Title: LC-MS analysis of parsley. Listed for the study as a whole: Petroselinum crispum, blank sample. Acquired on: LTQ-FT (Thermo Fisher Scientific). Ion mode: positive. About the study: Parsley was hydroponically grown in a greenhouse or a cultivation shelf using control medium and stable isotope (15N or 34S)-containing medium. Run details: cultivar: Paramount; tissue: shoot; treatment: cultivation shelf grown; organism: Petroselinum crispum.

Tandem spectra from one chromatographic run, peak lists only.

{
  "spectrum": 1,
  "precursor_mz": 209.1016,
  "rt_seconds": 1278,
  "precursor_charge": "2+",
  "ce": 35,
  "mz": [121.031, 133.160, 135.191, 138.021, 140.004, 142.816, 145.009, 147.066, 148.934, 162.977, 165.026, 167.037, 172.743, 176.885, 181.068, 191.135, 193.039, 194.018, 226.917, 272.963],
  "I": [3, 2, 4, 2, 2, 4, 7, 3, 3, 100, 9, 6, 3, 9, 13, 17, 7, 4, 7, 3]
}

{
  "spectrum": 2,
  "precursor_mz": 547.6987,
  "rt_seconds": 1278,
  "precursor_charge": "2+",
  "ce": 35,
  "mz": [207.071, 214.973, 248.190, 297.048, 298.477, 307.335, 309.052, 319.425, 333.018, 339.129, 364.950, 385.524, 403.600, 416.217, 418.495, 431.467, 433.108, 442.995, 446.972, 458.049, 483.374, 486.325, 487.138, 500.737, 503.780, 529.257, 530.224],
  "I": [63, 17, 16, 10, 11, 56, 7, 18, 10, 28, 6, 25, 8, 9, 9, 6, 15, 85, 25, 14, 19, 9, 8, 29, 45, 100, 88]
}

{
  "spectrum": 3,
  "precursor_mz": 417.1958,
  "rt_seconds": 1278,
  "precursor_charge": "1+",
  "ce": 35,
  "mz": [123.086, 124.059, 133.958, 143.972, 147.194, 152.086, 169.113, 170.077, 245.121, 254.152, 256.150, 271.274, 286.137, 295.720, 313.973, 324.776, 332.155, 338.197, 340.159, 356.203, 364.204, 364.938, 371.687, 374.281, 382.265, 394.884, 399.129, 400.280],
  "I": [11, 3, 9, 2, 3, 12, 32, 37, 5, 2, 5, 7, 21, 5, 3, 3, 36, 10, 2, 44, 4, 3, 14, 100, 8, 3, 8, 86]
}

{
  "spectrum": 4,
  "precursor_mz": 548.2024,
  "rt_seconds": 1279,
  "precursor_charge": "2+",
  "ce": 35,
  "mz": [203.806, 236.697, 277.052, 278.405, 322.620, 326.301, 340.130, 341.035, 341.825, 345.366, 383.316, 405.134, 408.532, 412.353, 443.740, 444.388, 487.009, 502.798, 503.546, 507.949, 511.364, 531.346],
  "I": [4, 5, 4, 3, 5, 5, 70, 37, 11, 3, 15, 4, 3, 4, 38, 100, 2, 6, 2, 3, 10, 4]
}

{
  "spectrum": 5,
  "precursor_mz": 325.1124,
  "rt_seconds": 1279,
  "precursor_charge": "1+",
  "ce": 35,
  "mz": [127.017, 145.068, 163.044, 212.147, 220.273, 221.156, 268.154, 269.187, 271.004, 288.940],
  "I": [2, 5, 9, 4, 28, 8, 100, 18, 6, 5]
}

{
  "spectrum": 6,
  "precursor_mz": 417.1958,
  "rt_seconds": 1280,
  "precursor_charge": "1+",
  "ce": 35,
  "mz": [123.053, 144.906, 162.162, 163.032, 169.057, 209.004, 283.301, 325.141, 331.193, 344.055, 370.304, 371.030, 373.258, 380.408, 398.952],
  "I": [20, 2, 2, 3, 100, 9, 2, 10, 8, 2, 10, 14, 7, 3, 21]
}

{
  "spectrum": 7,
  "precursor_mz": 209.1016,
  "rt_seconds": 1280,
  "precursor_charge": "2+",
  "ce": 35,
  "mz": [135.061, 137.971, 145.002, 146.905, 158.389, 163.001, 167.128, 176.969, 179.950, 181.354, 191.094, 191.975, 192.851],
  "I": [3, 2, 19, 3, 2, 100, 5, 9, 2, 3, 15, 5, 11]
}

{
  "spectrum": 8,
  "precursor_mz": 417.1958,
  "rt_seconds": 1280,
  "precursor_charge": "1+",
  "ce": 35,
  "mz": [123.046, 124.018, 134.068, 136.114, 151.979, 164.015, 169.103, 170.163, 177.200, 248.099, 269.163, 270.068, 271.169, 286.084, 314.250, 322.204, 332.206, 336.794, 341.775, 351.062, 352.202, 356.360, 360.139, 365.133, 372.335, 374.260, 382.446, 400.230],
  "I": [7, 3, 8, 13, 13, 4, 20, 56, 3, 7, 4, 5, 5, 12, 8, 4, 24, 4, 5, 5, 5, 49, 5, 6, 11, 95, 6, 100]
}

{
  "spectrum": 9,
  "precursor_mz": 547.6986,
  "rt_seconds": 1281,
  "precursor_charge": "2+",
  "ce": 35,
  "mz": [225.685, 293.013, 297.725, 310.565, 321.224, 322.909, 339.175, 356.934, 365.437, 371.421, 395.209, 415.425, 416.276, 430.951, 440.937, 443.152, 446.033, 449.076, 455.062, 468.943, 485.563, 504.279, 509.208, 510.994, 512.480, 529.074, 530.479, 638.559],
  "I": [12, 9, 40, 18, 9, 24, 100, 35, 20, 7, 10, 16, 11, 18, 15, 53, 6, 60, 14, 21, 8, 9, 9, 17, 30, 31, 33, 15]
}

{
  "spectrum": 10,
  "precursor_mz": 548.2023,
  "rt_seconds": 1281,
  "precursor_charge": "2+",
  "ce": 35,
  "mz": [162.725, 190.361, 208.909, 290.770, 298.263, 339.923, 340.756, 356.960, 361.911, 378.379, 389.159, 398.407, 416.114, 417.142, 425.297, 428.664, 444.185, 445.155, 446.903, 450.103, 450.925, 503.178, 504.762, 513.204, 514.322, 531.269, 539.605, 717.909],
  "I": [9, 14, 13, 7, 32, 83, 49, 19, 16, 44, 15, 5, 3, 9, 27, 6, 100, 52, 7, 5, 5, 15, 14, 5, 8, 19, 21, 16]
}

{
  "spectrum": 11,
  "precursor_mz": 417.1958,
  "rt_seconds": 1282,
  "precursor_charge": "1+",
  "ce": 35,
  "mz": [123.036, 144.954, 162.878, 169.065, 208.817, 255.074, 313.222, 324.280, 325.137, 331.155, 370.423, 371.116, 373.250, 399.034],
  "I": [16, 3, 12, 100, 21, 5, 2, 4, 12, 6, 16, 9, 6, 13]
}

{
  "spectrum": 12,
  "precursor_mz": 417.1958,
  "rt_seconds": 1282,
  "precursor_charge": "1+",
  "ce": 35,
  "mz": [123.912, 134.178, 136.070, 151.974, 169.062, 170.024, 205.143, 211.903, 271.174, 282.234, 286.187, 296.276, 307.322, 314.053, 329.180, 332.184, 333.733, 339.047, 343.660, 344.792, 354.990, 356.268, 364.947, 372.011, 374.194, 392.483, 400.141, 410.391],
  "I": [4, 4, 3, 14, 28, 37, 5, 3, 7, 3, 10, 5, 4, 6, 4, 7, 3, 4, 3, 3, 3, 41, 5, 9, 100, 3, 74, 6]
}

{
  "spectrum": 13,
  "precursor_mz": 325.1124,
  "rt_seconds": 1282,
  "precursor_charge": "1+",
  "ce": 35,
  "mz": [144.939, 162.955, 212.016, 221.157, 268.153, 269.159, 271.022, 288.826],
  "I": [2, 6, 3, 5, 100, 20, 2, 2]
}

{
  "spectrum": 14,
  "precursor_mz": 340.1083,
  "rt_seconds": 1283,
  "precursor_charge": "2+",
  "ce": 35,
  "mz": [127.076, 144.971, 162.852, 192.019, 208.949, 212.964, 235.968, 294.083, 296.018, 316.977, 365.063, 379.021, 425.020, 471.106],
  "I": [2, 12, 21, 3, 12, 14, 100, 4, 9, 39, 4, 2, 32, 74]
}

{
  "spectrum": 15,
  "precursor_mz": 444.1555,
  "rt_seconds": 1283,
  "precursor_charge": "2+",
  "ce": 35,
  "mz": [236.104, 316.938, 339.984, 340.869, 471.071],
  "I": [2, 2, 100, 6, 3]
}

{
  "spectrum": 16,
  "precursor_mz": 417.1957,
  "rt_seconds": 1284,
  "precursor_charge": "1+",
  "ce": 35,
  "mz": [123.000, 169.012, 203.112, 208.839, 301.995, 324.913, 331.145, 361.161, 363.400, 370.677, 373.328, 397.115, 399.089],
  "I": [18, 100, 2, 18, 3, 20, 9, 2, 3, 36, 5, 4, 16]
}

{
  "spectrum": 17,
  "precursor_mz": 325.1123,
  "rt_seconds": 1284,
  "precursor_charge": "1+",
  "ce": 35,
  "mz": [144.989, 162.920, 212.124, 221.151, 268.162, 269.258, 270.987, 288.864],
  "I": [6, 10, 3, 6, 100, 18, 5, 5]
}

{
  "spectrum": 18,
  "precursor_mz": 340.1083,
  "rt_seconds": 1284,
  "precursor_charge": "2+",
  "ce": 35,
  "mz": [126.896, 144.976, 162.343, 163.024, 191.909, 208.978, 212.998, 236.010, 294.021, 296.000, 316.974, 364.858, 379.019, 425.025, 471.129],
  "I": [5, 13, 3, 29, 4, 12, 16, 100, 6, 9, 44, 5, 2, 40, 83]
}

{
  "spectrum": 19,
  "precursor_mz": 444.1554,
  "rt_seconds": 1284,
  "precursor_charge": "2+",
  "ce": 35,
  "mz": [235.957, 317.005, 340.013, 340.757, 471.141],
  "I": [3, 2, 100, 6, 5]
}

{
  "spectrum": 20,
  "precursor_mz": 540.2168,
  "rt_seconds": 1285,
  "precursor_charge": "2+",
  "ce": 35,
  "mz": [307.021, 331.263, 332.195, 334.162, 336.200, 364.157, 378.208, 395.303, 411.139, 412.946, 436.651, 442.314, 450.153, 452.263, 464.063, 465.117, 468.159, 493.542, 494.534, 504.005, 522.179, 522.793, 706.367],
  "I": [5, 4, 14, 17, 100, 8, 7, 10, 65, 12, 5, 19, 21, 20, 6, 25, 11, 7, 32, 10, 28, 14, 23]
}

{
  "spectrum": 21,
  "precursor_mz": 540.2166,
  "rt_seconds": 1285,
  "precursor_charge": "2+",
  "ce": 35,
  "mz": [231.170, 233.044, 280.184, 308.367, 319.026, 333.871, 336.055, 363.211, 377.833, 391.714, 394.642, 408.632, 409.506, 411.050, 435.618, 441.972, 465.551, 469.952, 493.107, 494.032, 496.223, 522.205, 739.070],
  "I": [3, 13, 6, 8, 13, 3, 74, 4, 17, 7, 12, 2, 12, 100, 9, 9, 7, 3, 5, 3, 3, 53, 4]
}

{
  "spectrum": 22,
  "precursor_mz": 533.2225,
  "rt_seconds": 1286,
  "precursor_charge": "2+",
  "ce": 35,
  "mz": [169.073, 208.556, 279.086, 316.351, 325.049, 329.212, 339.215, 357.287, 363.140, 398.932, 402.126, 404.233, 408.410, 412.574, 428.690, 429.893, 441.264, 458.230, 469.086, 473.077, 486.973, 491.842, 505.271, 511.250, 514.965, 647.728, 675.965, 680.589],
  "I": [25, 21, 32, 9, 26, 75, 25, 12, 26, 100, 14, 74, 47, 17, 62, 13, 43, 16, 48, 9, 40, 41, 25, 76, 63, 15, 26, 9]
}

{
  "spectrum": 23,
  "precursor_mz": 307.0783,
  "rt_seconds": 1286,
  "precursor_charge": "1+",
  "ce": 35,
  "mz": [116.154, 130.008, 163.075, 164.122, 201.149, 208.927, 216.869, 218.996, 242.737, 247.189, 256.996, 261.034, 269.718, 278.829, 289.173, 290.275],
  "I": [2, 100, 4, 4, 2, 16, 3, 2, 16, 10, 4, 39, 17, 3, 13, 12]
}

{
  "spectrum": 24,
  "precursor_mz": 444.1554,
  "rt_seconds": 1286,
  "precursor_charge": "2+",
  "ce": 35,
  "mz": [236.009, 317.124, 339.964, 340.673, 471.148],
  "I": [3, 2, 100, 7, 4]
}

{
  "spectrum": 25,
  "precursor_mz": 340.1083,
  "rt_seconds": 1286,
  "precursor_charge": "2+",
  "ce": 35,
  "mz": [127.040, 144.954, 162.895, 191.950, 208.917, 212.966, 235.958, 294.025, 296.032, 316.952, 365.101, 379.132, 425.034, 471.166],
  "I": [4, 13, 28, 4, 11, 17, 100, 4, 9, 45, 4, 3, 37, 81]
}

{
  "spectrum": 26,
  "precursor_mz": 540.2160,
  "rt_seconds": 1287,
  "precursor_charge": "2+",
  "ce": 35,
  "mz": [233.178, 244.236, 266.039, 305.908, 307.803, 331.281, 332.201, 334.026, 335.466, 336.169, 349.210, 378.135, 394.546, 396.775, 406.133, 408.178, 409.328, 409.999, 411.224, 412.090, 444.373, 464.533, 493.947, 522.299, 689.664],
  "I": [42, 16, 11, 10, 4, 18, 10, 7, 27, 100, 3, 20, 13, 20, 14, 10, 11, 10, 89, 17, 5, 6, 10, 33, 34]
}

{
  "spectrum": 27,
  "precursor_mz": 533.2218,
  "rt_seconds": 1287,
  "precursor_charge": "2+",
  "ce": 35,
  "mz": [204.268, 231.363, 265.185, 279.146, 288.654, 300.966, 309.970, 312.210, 323.139, 324.966, 329.088, 339.259, 346.245, 353.046, 363.242, 397.348, 398.971, 401.049, 441.780, 445.235, 460.666, 461.344, 468.908, 478.805, 485.117, 488.759, 497.523, 515.565],
  "I": [29, 10, 6, 11, 19, 18, 26, 10, 27, 88, 53, 5, 15, 7, 52, 15, 100, 26, 25, 15, 10, 16, 20, 19, 19, 24, 24, 28]
}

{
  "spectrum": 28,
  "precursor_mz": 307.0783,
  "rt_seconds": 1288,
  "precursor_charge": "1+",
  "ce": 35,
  "mz": [129.932, 149.116, 150.918, 162.032, 174.874, 179.041, 201.046, 204.224, 208.812, 217.227, 229.287, 231.096, 233.252, 243.028, 247.174, 260.027, 261.017, 263.137, 266.296, 269.701, 288.173, 289.128, 294.728, 299.249],
  "I": [100, 3, 4, 4, 4, 3, 14, 2, 11, 8, 2, 3, 8, 24, 8, 6, 49, 4, 2, 48, 4, 17, 3, 22]
}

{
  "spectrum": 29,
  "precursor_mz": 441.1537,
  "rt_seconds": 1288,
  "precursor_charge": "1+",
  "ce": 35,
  "mz": [231.194, 232.111, 247.137, 293.037, 307.113, 331.131, 349.108, 377.164, 395.075],
  "I": [2, 2, 3, 4, 4, 3, 11, 13, 100]
}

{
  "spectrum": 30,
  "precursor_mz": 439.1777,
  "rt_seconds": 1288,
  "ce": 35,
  "mz": [231.047, 334.326, 421.166],
  "I": [100, 3, 2]
}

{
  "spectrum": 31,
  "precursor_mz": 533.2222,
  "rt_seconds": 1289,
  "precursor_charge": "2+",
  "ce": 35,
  "mz": [193.250, 197.029, 203.317, 282.338, 289.072, 290.956, 325.061, 326.364, 329.201, 338.762, 341.178, 359.151, 363.296, 371.141, 381.297, 399.099, 405.417, 428.261, 429.123, 484.656, 486.891, 497.204, 499.557, 514.988, 521.352, 523.858, 648.575, 720.997],
  "I": [47, 31, 31, 43, 21, 9, 77, 8, 51, 23, 43, 8, 33, 44, 17, 78, 11, 10, 42, 12, 20, 42, 12, 100, 31, 39, 26, 22]
}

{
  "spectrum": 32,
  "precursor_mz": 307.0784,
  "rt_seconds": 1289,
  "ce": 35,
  "mz": [130.033, 131.017, 176.905, 178.999, 202.996, 208.870, 210.039, 215.059, 219.139, 223.047, 247.254, 261.015, 269.702, 288.094, 289.133, 289.765],
  "I": [100, 6, 2, 3, 3, 14, 5, 4, 3, 4, 11, 32, 33, 7, 12, 3]
}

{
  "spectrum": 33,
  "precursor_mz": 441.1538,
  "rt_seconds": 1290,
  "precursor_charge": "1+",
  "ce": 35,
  "mz": [231.144, 232.043, 247.082, 293.004, 307.067, 330.978, 349.109, 377.031, 395.042],
  "I": [2, 2, 4, 4, 4, 4, 12, 14, 100]
}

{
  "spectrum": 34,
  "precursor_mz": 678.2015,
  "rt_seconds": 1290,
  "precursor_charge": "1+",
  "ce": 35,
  "mz": [288.219, 337.963, 343.123, 467.847, 486.233, 513.114, 525.870, 545.430, 579.910, 616.922, 625.775, 631.302, 659.939],
  "I": [15, 14, 34, 9, 22, 35, 16, 17, 28, 84, 100, 11, 8]
}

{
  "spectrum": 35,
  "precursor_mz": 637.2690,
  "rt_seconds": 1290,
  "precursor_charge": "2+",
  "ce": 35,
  "mz": [217.366, 245.150, 316.084, 318.264, 365.284, 395.216, 427.929, 449.175, 465.300, 505.464, 508.120, 534.911, 547.161, 574.328, 580.382, 605.305, 614.301, 619.298, 917.823],
  "I": [29, 19, 30, 19, 36, 100, 43, 47, 32, 32, 34, 15, 39, 22, 21, 67, 61, 69, 17]
}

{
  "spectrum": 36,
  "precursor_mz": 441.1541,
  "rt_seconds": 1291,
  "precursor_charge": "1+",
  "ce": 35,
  "mz": [231.064, 247.081, 293.045, 307.071, 331.056, 347.067, 349.090, 377.111, 395.107],
  "I": [2, 3, 3, 4, 3, 2, 12, 14, 100]
}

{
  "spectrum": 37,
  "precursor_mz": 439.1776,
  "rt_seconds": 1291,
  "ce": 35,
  "mz": [231.064],
  "I": [100]
}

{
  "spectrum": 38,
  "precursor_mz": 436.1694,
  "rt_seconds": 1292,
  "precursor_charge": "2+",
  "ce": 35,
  "mz": [228.160, 332.037],
  "I": [13, 100]
}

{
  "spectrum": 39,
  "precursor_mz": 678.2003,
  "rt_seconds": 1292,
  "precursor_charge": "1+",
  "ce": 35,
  "mz": [406.349, 434.100, 497.043, 501.129, 507.161, 509.300, 545.583, 580.027, 629.901, 649.926, 659.545],
  "I": [13, 57, 37, 35, 100, 48, 55, 22, 13, 37, 63]
}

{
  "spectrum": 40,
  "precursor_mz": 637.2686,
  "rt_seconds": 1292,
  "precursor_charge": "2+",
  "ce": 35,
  "mz": [297.039, 300.688, 396.259, 428.788, 448.166, 461.429, 475.323, 504.399, 518.442, 531.228, 538.410, 547.276, 583.432, 589.786, 590.873, 601.417, 607.371, 618.956, 620.197],
  "I": [9, 13, 12, 48, 29, 26, 52, 74, 100, 33, 12, 38, 68, 26, 39, 34, 13, 91, 56]
}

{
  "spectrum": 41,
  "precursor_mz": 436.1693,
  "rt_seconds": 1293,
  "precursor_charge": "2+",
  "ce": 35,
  "mz": [228.059, 332.076],
  "I": [11, 100]
}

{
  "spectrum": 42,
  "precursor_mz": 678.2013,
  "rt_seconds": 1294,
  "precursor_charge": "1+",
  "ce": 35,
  "mz": [308.083, 337.306, 378.051, 395.044, 406.678, 428.060, 447.201, 494.005, 497.749, 510.548, 542.528, 555.172, 577.901, 590.482, 616.912, 624.641, 631.999, 633.949, 642.125, 659.457],
  "I": [16, 66, 11, 12, 17, 49, 29, 32, 26, 17, 33, 17, 45, 52, 27, 31, 100, 29, 15, 20]
}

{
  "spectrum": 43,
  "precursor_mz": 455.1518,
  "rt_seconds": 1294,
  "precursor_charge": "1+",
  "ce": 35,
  "mz": [247.151, 307.024, 319.067, 321.153, 349.206, 351.178, 391.052, 393.205, 395.210, 409.057, 411.040, 419.139, 437.154],
  "I": [2, 2, 3, 2, 16, 8, 3, 8, 2, 4, 4, 11, 100]
}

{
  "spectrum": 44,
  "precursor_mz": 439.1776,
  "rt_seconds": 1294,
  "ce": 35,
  "mz": [231.089, 334.376],
  "I": [100, 3]
}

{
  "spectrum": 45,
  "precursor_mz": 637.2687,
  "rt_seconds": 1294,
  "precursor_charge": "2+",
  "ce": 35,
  "mz": [249.292, 321.386, 342.915, 348.459, 380.763, 401.034, 445.256, 460.308, 475.142, 489.057, 504.378, 521.303, 533.284, 546.990, 549.219, 575.117, 577.319, 591.052, 607.154, 618.293, 619.323, 963.799],
  "I": [98, 33, 88, 21, 30, 39, 35, 21, 23, 46, 73, 81, 84, 100, 46, 34, 17, 46, 81, 38, 64, 82]
}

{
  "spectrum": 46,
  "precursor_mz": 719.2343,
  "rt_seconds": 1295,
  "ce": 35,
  "mz": [223.154, 269.139, 451.361, 589.991, 606.294, 623.101, 644.976, 659.224, 673.266, 683.184, 700.355, 701.219],
  "I": [20, 31, 42, 42, 29, 13, 71, 85, 100, 49, 45, 88]
}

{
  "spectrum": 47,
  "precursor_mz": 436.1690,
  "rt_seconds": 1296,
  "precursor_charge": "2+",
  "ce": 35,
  "mz": [228.093, 332.099],
  "I": [14, 100]
}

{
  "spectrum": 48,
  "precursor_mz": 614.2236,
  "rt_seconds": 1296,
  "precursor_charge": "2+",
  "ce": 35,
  "mz": [245.173, 290.139, 310.270, 325.311, 346.222, 351.284, 352.222, 355.202, 356.112, 369.296, 370.286, 406.106, 419.560, 438.337, 451.169, 460.313, 464.370, 480.007, 482.442, 484.229, 485.316, 539.151, 549.927, 569.330, 578.168, 594.225, 595.494, 596.398],
  "I": [37, 17, 7, 12, 8, 78, 11, 39, 31, 100, 27, 26, 13, 26, 27, 12, 14, 19, 15, 54, 42, 8, 8, 13, 8, 10, 52, 38]
}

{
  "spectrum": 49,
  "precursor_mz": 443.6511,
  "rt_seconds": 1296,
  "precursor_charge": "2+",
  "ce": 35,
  "mz": [234.996, 339.113, 351.055, 363.106, 379.025, 395.081, 397.001, 398.118, 424.975, 469.151],
  "I": [3, 100, 2, 3, 3, 3, 26, 4, 5, 3]
}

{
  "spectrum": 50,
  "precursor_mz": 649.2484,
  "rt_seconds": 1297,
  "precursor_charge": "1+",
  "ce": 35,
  "mz": [379.082, 425.050, 441.032, 449.234, 523.100, 543.038, 557.193, 583.129, 604.786, 612.876, 626.494, 629.024, 630.549],
  "I": [58, 44, 27, 39, 91, 35, 27, 32, 14, 23, 94, 54, 100]
}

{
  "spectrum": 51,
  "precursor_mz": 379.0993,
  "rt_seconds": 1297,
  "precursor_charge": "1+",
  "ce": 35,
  "mz": [136.141, 137.033, 181.908, 217.256, 231.114, 247.125, 253.018, 262.818, 272.031, 273.123, 275.940, 277.004, 288.162, 289.236, 290.170, 301.309, 303.177, 307.084, 313.014, 321.307, 331.269, 332.160, 333.086, 334.268, 335.187, 348.170, 349.117, 361.212],
  "I": [9, 16, 10, 14, 12, 19, 15, 12, 58, 35, 100, 90, 12, 8, 25, 13, 7, 8, 46, 17, 20, 10, 13, 9, 12, 25, 33, 54]
}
